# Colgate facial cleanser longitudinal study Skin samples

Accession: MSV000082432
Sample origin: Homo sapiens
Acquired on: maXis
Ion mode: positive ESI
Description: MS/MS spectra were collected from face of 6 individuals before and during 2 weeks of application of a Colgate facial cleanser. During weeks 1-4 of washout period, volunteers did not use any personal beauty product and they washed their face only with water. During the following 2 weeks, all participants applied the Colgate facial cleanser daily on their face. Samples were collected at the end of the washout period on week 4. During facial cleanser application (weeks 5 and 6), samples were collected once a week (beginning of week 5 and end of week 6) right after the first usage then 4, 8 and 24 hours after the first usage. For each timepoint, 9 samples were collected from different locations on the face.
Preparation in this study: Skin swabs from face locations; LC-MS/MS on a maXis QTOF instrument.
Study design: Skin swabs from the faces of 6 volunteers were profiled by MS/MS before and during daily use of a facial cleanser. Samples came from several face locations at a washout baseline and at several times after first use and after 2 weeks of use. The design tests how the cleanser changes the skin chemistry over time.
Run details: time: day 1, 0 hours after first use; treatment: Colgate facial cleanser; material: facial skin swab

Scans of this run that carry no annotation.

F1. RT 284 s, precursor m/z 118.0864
117.069 [300]; 118.086 [999]

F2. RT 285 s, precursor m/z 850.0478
227.933 [60]; 359.954 [44]; 451.952 [42]; 523.950 [40]; 543.966 [41]; 563.968 [74]; 655.971 [41]; 675.977 [104]; 807.999 [999]; 808.993 [127]; 850.051 [318]

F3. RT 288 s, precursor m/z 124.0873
123.085 [293]; 124.036 [366]; 124.087 [999]

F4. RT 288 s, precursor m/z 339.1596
83.083 [91]; 85.105 [90]; 97.063 [68]; 100.121 [102]; 125.138 [158]; 155.053 [65]; 156.142 [76]; 181.130 [95]; 184.128 [78]; 195.081 [154]; 220.107 [76]; 223.115 [65]; 224.136 [72]; 246.147 [69]; 304.229 [73]; 321.022 [85]; 321.245 [68]; 337.109 [136]; 337.140 [73]; 337.180 [59]; 337.233 [61]; 339.158 [999]

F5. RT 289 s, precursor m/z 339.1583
85.102 [131]; 97.007 [163]; 112.119 [115]; 126.139 [146]; 177.058 [98]; 181.087 [125]; 181.119 [102]; 185.084 [97]; 187.104 [95]; 193.090 [108]; 193.159 [119]; 195.091 [182]; 223.164 [110]; 276.202 [100]; 283.033 [110]; 288.137 [100]; 320.911 [98]; 321.165 [93]; 337.104 [672]; 337.198 [216]; 337.272 [97]; 339.160 [999]

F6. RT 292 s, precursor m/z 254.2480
121.099 [100]; 137.133 [122]; 144.069 [97]; 171.136 [124]; 179.115 [166]; 189.166 [158]; 191.185 [140]; 218.185 [79]; 219.216 [238]; 220.048 [140]; 235.204 [140]; 235.240 [93]; 237.153 [124]; 237.179 [28]; 237.234 [166]; 238.213 [126]; 254.252 [999]

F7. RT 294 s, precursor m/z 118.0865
118.046 [281]; 118.085 [999]; 118.121 [173]

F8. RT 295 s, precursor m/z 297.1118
103.078 [80]; 115.040 [75]; 142.946 [99]; 163.112 [101]; 191.184 [97]; 193.163 [83]; 196.103 [75]; 201.132 [98]; 219.169 [109]; 219.213 [155]; 233.145 [81]; 233.220 [77]; 237.216 [75]; 240.240 [121]; 246.034 [86]; 255.220 [83]; 261.186 [98]; 278.218 [84]; 279.198 [130]; 279.228 [150]; 295.194 [80]; 297.112 [999]

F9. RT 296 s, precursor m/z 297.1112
97.103 [147]; 115.105 [123]; 125.136 [193]; 135.113 [85]; 142.935 [160]; 155.110 [94]; 161.128 [147]; 169.125 [120]; 184.110 [177]; 219.220 [81]; 233.192 [99]; 235.086 [103]; 237.226 [118]; 257.248 [259]; 258.254 [85]; 276.139 [120]; 277.220 [202]; 278.903 [83]; 279.192 [197]; 294.998 [107]; 295.153 [90]; 297.108 [999]

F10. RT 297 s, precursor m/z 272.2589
102.070 [999]; 139.909 [256]; 195.134 [551]; 215.133 [628]; 250.936 [372]; 254.214 [653]; 256.163 [807]; 270.213 [500]

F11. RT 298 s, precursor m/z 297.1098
83.048 [88]; 111.043 [120]; 119.087 [137]; 125.100 [102]; 127.151 [112]; 133.062 [85]; 135.119 [144]; 142.938 [205]; 160.947 [87]; 165.086 [125]; 217.073 [88]; 222.123 [122]; 237.148 [159]; 237.217 [98]; 239.190 [93]; 250.255 [195]; 257.245 [93]; 278.245 [95]; 279.229 [249]; 280.261 [234]; 295.184 [102]; 297.113 [999]

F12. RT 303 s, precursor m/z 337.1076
108.992 [117]; 111.113 [110]; 153.095 [161]; 155.176 [112]; 165.067 [115]; 165.092 [104]; 167.108 [153]; 173.097 [95]; 186.024 [74]; 188.110 [142]; 195.216 [161]; 209.164 [168]; 230.205 [144]; 233.125 [108]; 279.230 [95]; 290.116 [140]; 293.281 [83]; 301.206 [119]; 319.223 [201]; 321.206 [93]; 335.212 [70]; 337.104 [999]

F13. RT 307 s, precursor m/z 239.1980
95.089 [136]; 117.093 [146]; 139.934 [71]; 163.077 [277]; 199.005 [77]; 221.154 [92]; 239.196 [999]

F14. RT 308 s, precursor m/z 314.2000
97.100 [151]; 125.127 [213]; 141.133 [206]; 142.946 [229]; 149.062 [999]; 150.024 [72]; 155.174 [160]; 169.087 [183]; 183.142 [210]; 183.171 [138]; 192.146 [210]; 194.102 [151]; 203.126 [183]; 205.156 [164]; 208.136 [167]; 218.217 [354]; 221.152 [138]; 234.245 [449]; 235.245 [321]; 239.105 [174]; 295.225 [115]; 297.245 [118]

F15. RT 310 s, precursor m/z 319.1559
111.112 [115]; 125.140 [99]; 139.102 [121]; 140.155 [126]; 143.104 [119]; 179.071 [99]; 187.153 [82]; 193.093 [130]; 195.121 [88]; 207.108 [235]; 222.119 [79]; 237.104 [75]; 239.197 [999]; 240.199 [216]; 277.180 [169]; 278.182 [108]; 293.148 [114]; 299.267 [73]; 301.236 [77]; 317.167 [119]; 317.292 [88]; 319.151 [95]

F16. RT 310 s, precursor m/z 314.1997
96.089 [236]; 101.024 [198]; 149.062 [999]; 149.142 [291]; 150.068 [316]; 165.089 [190]; 209.119 [228]; 211.164 [278]; 215.179 [274]; 239.138 [202]; 251.166 [253]; 255.162 [211]; 269.170 [198]; 271.265 [173]; 277.205 [278]; 295.230 [287]; 296.247 [291]; 298.083 [211]; 298.272 [215]; 312.123 [337]; 312.292 [190]; 312.345 [215]

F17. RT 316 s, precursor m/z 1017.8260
268.264 [999]; 269.269 [145]; 371.330 [596]; 372.332 [147]; 741.646 [573]; 742.648 [247]; 743.689 [45]

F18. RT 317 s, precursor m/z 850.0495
228.916 [46]; 299.166 [341]; 563.977 [47]; 675.984 [132]; 808.001 [999]; 809.001 [131]; 850.049 [408]

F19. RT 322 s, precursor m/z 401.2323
107.071 [870]; 151.097 [111]; 155.103 [55]; 155.182 [73]; 163.082 [91]; 185.113 [50]; 187.028 [524]; 188.029 [53]; 227.008 [82]; 228.091 [62]; 243.229 [69]; 261.244 [999]; 262.253 [100]; 284.222 [60]; 305.273 [154]; 315.215 [58]; 322.307 [45]; 341.198 [575]; 342.198 [150]; 351.143 [59]; 354.161 [74]; 399.185 [72]

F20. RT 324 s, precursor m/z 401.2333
107.069 [234]; 133.020 [132]; 150.069 [132]; 151.092 [139]; 169.078 [146]; 187.025 [255]; 209.157 [148]; 212.150 [114]; 229.185 [123]; 241.163 [118]; 261.244 [999]; 262.251 [332]; 305.276 [159]; 318.133 [182]; 322.247 [127]; 341.199 [574]; 341.247 [116]; 342.200 [310]; 344.003 [132]; 379.177 [146]; 399.263 [148]; 399.347 [260]

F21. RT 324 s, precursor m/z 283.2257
82.075 [96]; 98.069 [74]; 99.041 [18]; 107.100 [112]; 112.124 [65]; 122.108 [101]; 149.125 [80]; 167.184 [44]; 173.139 [121]; 181.123 [52]; 206.205 [75]; 215.178 [58]; 233.151 [74]; 235.208 [65]; 237.190 [58]; 247.169 [87]; 266.150 [63]; 267.205 [39]; 283.225 [999]

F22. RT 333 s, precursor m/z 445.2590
83.044 [70]; 133.086 [92]; 151.092 [123]; 175.149 [62]; 195.127 [96]; 213.111 [85]; 247.146 [52]; 251.165 [74]; 283.085 [65]; 305.267 [999]; 306.276 [184]; 331.239 [72]; 333.135 [74]; 346.205 [62]; 349.290 [70]; 351.146 [99]; 361.168 [70]; 366.320 [90]; 387.265 [61]; 409.352 [54]; 429.299 [77]; 443.279 [67]

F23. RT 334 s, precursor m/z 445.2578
89.062 [72]; 152.103 [78]; 195.124 [127]; 231.045 [70]; 248.163 [62]; 270.188 [81]; 272.264 [57]; 275.070 [65]; 305.268 [999]; 306.275 [130]; 307.260 [82]; 313.097 [84]; 338.175 [55]; 345.262 [67]; 349.295 [126]; 351.161 [74]; 360.234 [65]; 365.299 [60]; 385.223 [55]; 411.246 [56]; 411.283 [73]; 416.258 [57]

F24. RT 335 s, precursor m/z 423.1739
149.105 [103]; 152.059 [82]; 170.125 [120]; 187.111 [116]; 227.131 [75]; 235.210 [73]; 247.163 [92]; 248.161 [75]; 283.165 [73]; 286.215 [82]; 287.062 [110]; 327.250 [605]; 328.259 [100]; 344.230 [110]; 361.228 [211]; 362.231 [100]; 363.189 [100]; 405.316 [100]; 407.206 [192]; 407.280 [83]; 418.244 [116]; 423.171 [999]

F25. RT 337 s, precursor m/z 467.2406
109.100 [40]; 143.013 [41]; 211.138 [56]; 247.162 [72]; 273.177 [57]; 327.251 [999]; 328.248 [154]; 361.230 [63]; 379.306 [46]; 407.209 [292]; 408.214 [136]; 423.173 [70]; 429.187 [45]; 430.330 [49]

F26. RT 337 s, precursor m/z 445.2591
89.064 [73]; 96.095 [84]; 147.117 [57]; 171.096 [68]; 171.171 [57]; 189.089 [49]; 195.121 [430]; 209.015 [58]; 213.157 [49]; 244.233 [70]; 261.254 [51]; 305.270 [999]; 306.271 [243]; 308.179 [71]; 329.166 [52]; 349.295 [888]; 350.301 [152]; 364.299 [68]; 365.283 [78]; 366.325 [321]; 367.329 [97]; 429.195 [50]

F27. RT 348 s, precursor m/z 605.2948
133.087 [25]; 177.112 [31]; 221.139 [11]; 244.237 [13]; 265.103 [13]; 287.148 [13]; 287.257 [17]; 371.226 [22]; 485.344 [76]; 486.349 [24]; 525.402 [280]; 526.400 [75]; 605.295 [999]

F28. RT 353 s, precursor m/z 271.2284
97.063 [106]; 97.099 [193]; 113.068 [270]; 125.066 [186]; 127.073 [160]; 137.141 [295]; 189.162 [303]; 193.160 [157]; 207.214 [168]; 211.095 [164]; 211.111 [197]; 217.191 [80]; 219.216 [69]; 229.215 [244]; 235.199 [215]; 235.221 [262]; 252.196 [266]; 253.152 [215]; 253.216 [999]

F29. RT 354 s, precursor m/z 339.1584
142.935 [57]; 159.088 [109]; 159.121 [70]; 165.097 [147]; 191.145 [112]; 195.135 [81]; 241.162 [109]; 260.991 [37]; 263.162 [85]; 273.187 [74]; 278.230 [101]; 295.229 [179]; 303.234 [146]; 307.230 [101]; 320.083 [129]; 320.227 [55]; 321.247 [160]; 323.261 [94]; 337.111 [79]; 337.281 [63]; 339.162 [999]

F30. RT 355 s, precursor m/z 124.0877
123.416 [37]; 124.088 [999]

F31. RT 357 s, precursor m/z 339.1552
93.068 [100]; 95.049 [76]; 129.953 [39]; 142.933 [154]; 147.114 [137]; 182.128 [70]; 218.203 [98]; 231.215 [100]; 255.206 [96]; 263.124 [131]; 278.214 [96]; 289.173 [68]; 291.209 [127]; 293.124 [119]; 301.254 [90]; 322.247 [107]; 322.272 [90]; 337.118 [142]; 337.247 [90]; 339.159 [999]

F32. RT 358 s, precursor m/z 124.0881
123.049 [278]; 123.084 [238]; 124.087 [999]; 124.127 [48]

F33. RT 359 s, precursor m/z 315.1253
95.082 [139]; 115.081 [99]; 149.060 [999]; 155.147 [110]; 181.105 [175]; 195.133 [99]; 196.175 [72]; 212.169 [143]; 215.160 [112]; 225.148 [105]; 225.221 [94]; 247.216 [141]; 249.224 [81]; 255.238 [103]; 256.242 [72]; 266.016 [159]; 267.226 [65]; 280.300 [107]; 281.246 [121]; 297.255 [90]; 298.301 [262]; 299.306 [137]

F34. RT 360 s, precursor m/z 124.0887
108.737 [36]; 124.087 [999]

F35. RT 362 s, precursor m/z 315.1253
81.070 [143]; 105.037 [193]; 149.062 [999]; 149.130 [180]; 150.066 [487]; 165.090 [155]; 172.104 [382]; 189.132 [185]; 190.136 [206]; 210.029 [84]; 217.138 [168]; 255.160 [134]; 297.245 [260]; 298.273 [273]; 298.314 [340]; 305.058 [46]; 313.149 [147]; 313.321 [109]

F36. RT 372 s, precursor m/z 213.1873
109.064 [245]; 139.116 [460]; 177.165 [495]; 178.163 [290]; 195.098 [230]; 195.148 [340]; 195.172 [999]; 196.175 [425]; 213.189 [410]

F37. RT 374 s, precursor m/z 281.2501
95.086 [500]; 123.079 [215]; 127.082 [273]; 134.101 [183]; 139.118 [234]; 163.145 [156]; 165.123 [191]; 167.142 [246]; 179.142 [254]; 179.184 [351]; 182.131 [187]; 189.160 [211]; 191.184 [222]; 195.169 [250]; 219.227 [273]; 246.240 [273]; 261.219 [183]; 263.158 [265]; 263.236 [999]; 265.257 [238]; 279.234 [234]; 281.251 [234]

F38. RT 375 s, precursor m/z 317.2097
150.072 [128]; 153.048 [176]; 199.145 [164]; 216.112 [110]; 221.120 [92]; 223.128 [118]; 239.199 [64]; 257.210 [128]; 275.198 [82]; 285.245 [115]; 297.240 [92]; 299.210 [120]; 301.172 [146]; 317.206 [999]

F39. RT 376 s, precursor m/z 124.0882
115.962 [190]; 124.087 [999]

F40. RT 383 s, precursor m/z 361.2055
109.096 [56]; 141.167 [52]; 151.150 [94]; 166.074 [71]; 183.121 [70]; 210.189 [51]; 215.087 [105]; 239.162 [79]; 275.165 [56]; 281.247 [999]; 283.262 [64]; 285.276 [70]; 286.220 [51]; 297.085 [57]; 332.234 [47]; 339.194 [56]; 343.035 [60]; 359.201 [52]

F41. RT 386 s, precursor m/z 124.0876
123.119 [186]; 124.040 [104]; 124.088 [999]; 124.355 [19]

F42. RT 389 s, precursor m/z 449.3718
144.092 [214]; 165.051 [164]; 169.049 [243]; 176.066 [321]; 184.074 [181]; 193.113 [296]; 211.100 [296]; 223.211 [259]; 239.131 [197]; 255.105 [189]; 259.130 [189]; 286.888 [181]; 289.262 [201]; 307.184 [177]; 346.291 [407]; 391.364 [288]; 392.208 [210]; 403.245 [280]; 424.216 [210]; 442.194 [243]; 447.294 [201]; 449.375 [999]

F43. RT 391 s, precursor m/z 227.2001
83.046 [339]; 85.061 [232]; 97.064 [261]; 101.059 [204]; 107.089 [420]; 113.132 [139]; 121.103 [616]; 125.094 [314]; 126.091 [45]; 127.115 [228]; 129.089 [391]; 135.118 [277]; 139.111 [86]; 149.135 [269]; 153.129 [273]; 157.116 [163]; 171.165 [98]; 191.180 [962]; 193.979 [106]; 209.192 [934]; 223.883 [200]; 227.198 [999]

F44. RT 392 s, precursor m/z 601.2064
100.115 [37]; 161.099 [53]; 189.159 [41]; 199.151 [46]; 205.111 [38]; 233.024 [44]; 233.079 [99]; 292.282 [42]; 303.250 [59]; 304.251 [40]; 307.223 [36]; 321.238 [36]; 326.225 [46]; 339.239 [45]; 371.217 [42]; 381.103 [169]; 395.190 [43]; 415.243 [39]; 480.173 [73]; 585.365 [38]; 599.361 [66]; 601.204 [999]

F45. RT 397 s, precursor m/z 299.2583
97.103 [190]; 99.081 [326]; 107.083 [147]; 133.103 [147]; 136.122 [187]; 165.145 [53]; 183.108 [134]; 188.944 [128]; 205.197 [182]; 231.147 [152]; 236.203 [150]; 241.098 [227]; 245.228 [176]; 257.250 [254]; 263.235 [99]; 283.222 [134]; 297.243 [278]; 299.262 [999]

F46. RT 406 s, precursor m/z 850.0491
317.939 [43]; 319.934 [89]; 347.321 [43]; 451.959 [52]; 471.237 [43]; 472.238 [51]; 515.263 [42]; 543.966 [84]; 563.976 [66]; 583.957 [59]; 656.001 [87]; 675.987 [93]; 808.003 [999]; 809.020 [134]; 810.013 [47]; 850.049 [275]

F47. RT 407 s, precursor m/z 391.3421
85.100 [112]; 89.062 [171]; 95.088 [248]; 115.112 [192]; 133.087 [258]; 169.893 [51]; 177.122 [164]; 195.124 [976]; 207.993 [128]; 220.211 [174]; 237.222 [186]; 237.743 [61]; 238.226 [125]; 253.197 [140]; 285.285 [176]; 315.200 [107]; 333.286 [146]; 351.247 [61]; 389.314 [176]; 391.347 [999]

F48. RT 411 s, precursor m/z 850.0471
161.041 [46]; 247.930 [51]; 299.917 [114]; 320.918 [52]; 348.971 [42]; 460.994 [46]; 515.264 [208]; 543.971 [62]; 559.285 [163]; 561.364 [43]; 583.977 [67]; 635.981 [52]; 655.956 [64]; 675.980 [159]; 769.634 [43]; 808.004 [999]; 809.006 [181]; 850.045 [256]

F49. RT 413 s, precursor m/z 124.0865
123.076 [60]; 123.118 [85]; 124.042 [71]; 124.088 [999]

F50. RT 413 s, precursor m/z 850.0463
208.109 [55]; 227.159 [43]; 228.910 [48]; 245.937 [45]; 246.925 [47]; 319.938 [63]; 368.980 [49]; 413.314 [54]; 431.959 [46]; 469.980 [48]; 494.294 [43]; 515.254 [109]; 559.292 [260]; 563.964 [69]; 655.977 [57]; 675.978 [163]; 769.651 [77]; 789.997 [48]; 808.005 [999]; 809.006 [210]; 847.500 [67]; 850.046 [368]

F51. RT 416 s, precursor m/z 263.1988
91.056 [189]; 93.070 [244]; 95.088 [191]; 109.106 [249]; 143.090 [189]; 175.143 [65]; 185.082 [52]; 223.100 [127]; 244.117 [114]; 246.231 [77]; 247.204 [102]; 259.118 [127]; 261.253 [154]; 263.195 [999]

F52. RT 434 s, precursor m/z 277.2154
92.050 [79]; 93.072 [68]; 120.046 [159]; 156.089 [95]; 163.114 [65]; 167.108 [61]; 173.134 [56]; 179.145 [34]; 181.160 [99]; 205.093 [57]; 243.127 [46]; 261.223 [145]; 274.067 [16]; 274.095 [71]; 275.159 [73]; 277.217 [999]

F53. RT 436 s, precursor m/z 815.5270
485.254 [999]; 486.254 [352]; 487.258 [102]

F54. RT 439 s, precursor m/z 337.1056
119.085 [34]; 129.090 [34]; 134.820 [6]; 170.151 [28]; 173.132 [24]; 193.089 [30]; 207.142 [21]; 215.078 [29]; 219.211 [42]; 234.152 [17]; 255.068 [26]; 321.279 [60]; 335.186 [55]; 335.248 [62]; 335.283 [26]; 337.105 [999]

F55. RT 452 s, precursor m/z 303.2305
121.102 [151]; 149.079 [160]; 215.789 [32]; 244.126 [183]; 283.270 [136]; 303.232 [999]

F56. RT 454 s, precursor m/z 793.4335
243.127 [5]; 629.451 [7]; 673.483 [90]; 674.490 [27]; 675.499 [6]; 692.495 [19]; 693.492 [12]; 713.540 [9]; 714.538 [7]; 791.573 [6]; 793.434 [999]

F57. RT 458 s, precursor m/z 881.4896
109.105 [9]; 117.096 [11]; 201.097 [12]; 283.173 [11]; 287.140 [14]; 293.201 [10]; 366.289 [9]; 407.323 [10]; 695.429 [11]; 717.514 [14]; 761.535 [74]; 762.534 [28]; 763.551 [27]; 780.552 [39]; 781.545 [21]; 782.546 [10]; 801.581 [30]; 802.595 [18]; 877.591 [32]; 878.604 [16]; 879.601 [27]; 881.485 [999]

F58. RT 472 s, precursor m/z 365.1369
112.085 [52]; 116.071 [41]; 121.026 [63]; 131.082 [38]; 143.071 [39]; 181.064 [46]; 243.095 [42]; 251.125 [24]; 265.975 [45]; 293.140 [67]; 304.028 [46]; 307.278 [57]; 311.846 [19]; 319.265 [51]; 363.179 [50]; 363.284 [195]; 365.139 [999]

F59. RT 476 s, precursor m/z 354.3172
95.017 [285]; 97.065 [506]; 111.114 [201]; 129.093 [558]; 134.106 [149]; 139.073 [331]; 149.097 [279]; 171.150 [292]; 177.112 [305]; 195.139 [389]; 217.197 [279]; 230.142 [389]; 251.135 [182]; 290.280 [389]; 291.275 [344]; 313.290 [357]; 329.114 [415]; 331.308 [999]; 332.309 [402]; 339.304 [156]; 351.208 [201]; 352.201 [467]

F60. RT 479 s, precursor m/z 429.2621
109.107 [41]; 113.065 [46]; 135.080 [34]; 158.112 [40]; 163.145 [39]; 191.179 [39]; 195.100 [41]; 199.151 [44]; 231.138 [34]; 239.099 [35]; 239.232 [36]; 255.221 [40]; 271.204 [41]; 321.237 [49]; 324.334 [110]; 325.334 [66]; 393.358 [74]; 410.434 [57]; 413.378 [89]; 427.302 [43]; 427.350 [38]; 429.266 [999]
